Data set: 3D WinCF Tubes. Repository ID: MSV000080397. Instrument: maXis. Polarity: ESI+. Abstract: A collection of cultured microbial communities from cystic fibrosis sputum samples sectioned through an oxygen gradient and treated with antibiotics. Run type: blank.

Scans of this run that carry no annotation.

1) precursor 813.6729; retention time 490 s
98.9814:8 104.8877:8 106.9459:6 109.0988:8 120.0894:6 124.9966:11 146.9810:10 184.0716:100 185.0746:11 207.9975:11 303.2179:6 339.2903:6 393.3259:8 446.2734:6 567.9937:7 596.8047:6 605.2652:8 671.6105:6

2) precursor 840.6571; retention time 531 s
110.0726:15 152.0488:13 159.1102:12 164.0019:11 183.0859:12 184.0717:100 204.0881:11 207.9963:20 233.0231:14 247.2350:12 265.1170:14 371.1166:13 415.0286:13 579.6404:11 780.5807:16 781.5753:18 782.5595:22 802.0226:15

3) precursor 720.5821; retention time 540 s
111.1118:11 120.9602:12 155.0098:11 162.0502:10 180.9781:10 184.0727:100 185.0740:10 200.9708:11 282.2795:11 283.2656:10 301.2067:11 384.1351:13 523.7681:13 577.5548:10 597.2425:11 603.5464:12 605.5502:21 606.5602:17

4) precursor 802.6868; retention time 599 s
86.0977:12 102.0707:9 114.9327:10 184.0733:100 185.1063:10 215.1627:8 247.1165:9 261.1798:8 267.0824:10 323.1483:10 324.3358:8 355.2744:8 378.1234:8 388.3190:9 489.8588:11 633.7631:10 660.6158:8 661.6133:16

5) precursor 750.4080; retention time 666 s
87.9767:7 153.0559:6 179.1084:6 197.1315:8 224.8696:6 226.9567:12 288.1144:7 329.1371:7 457.8081:7 463.2231:6 709.3818:100 709.5537:7 710.3849:33 711.3811:39 712.3806:12 713.3864:6 748.5016:8 748.6494:6

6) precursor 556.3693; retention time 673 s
105.0057:69 133.9850:81 138.9241:71 149.0171:86 162.9776:72 190.0203:100 199.1289:64 216.0763:78 216.9216:69 218.0884:73 233.1932:62 254.0043:64 326.2108:78 334.2702:63 387.0976:77 400.2353:73 418.3481:94 553.2563:83

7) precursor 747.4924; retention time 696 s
87.0437:10 124.0892:10 133.0800:7 143.9647:9 165.1650:7 177.1210:9 184.0696:13 195.0045:13 239.1505:7 284.9106:7 518.9882:8 604.0968:8 686.6180:9 709.3780:100 710.3823:40 711.3745:21 745.4054:7 747.4939:11

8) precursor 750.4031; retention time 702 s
85.0987:9 94.0905:9 216.9211:8 268.8190:8 271.0399:8 306.9074:9 319.2850:8 351.9420:10 366.9225:7 378.9264:9 465.2321:7 580.9701:12 709.3793:100 709.5776:8 710.3859:60 711.3782:57 712.3863:31 713.3926:11

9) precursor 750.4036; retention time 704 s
186.1212:10 226.9448:20 227.2054:11 233.1707:12 276.1462:15 302.0062:11 310.3052:10 423.9764:10 482.3663:10 536.8763:10 616.6669:11 686.8962:10 709.3797:100 710.3766:58 711.3805:58 712.3790:44 713.3762:13 748.4871:13
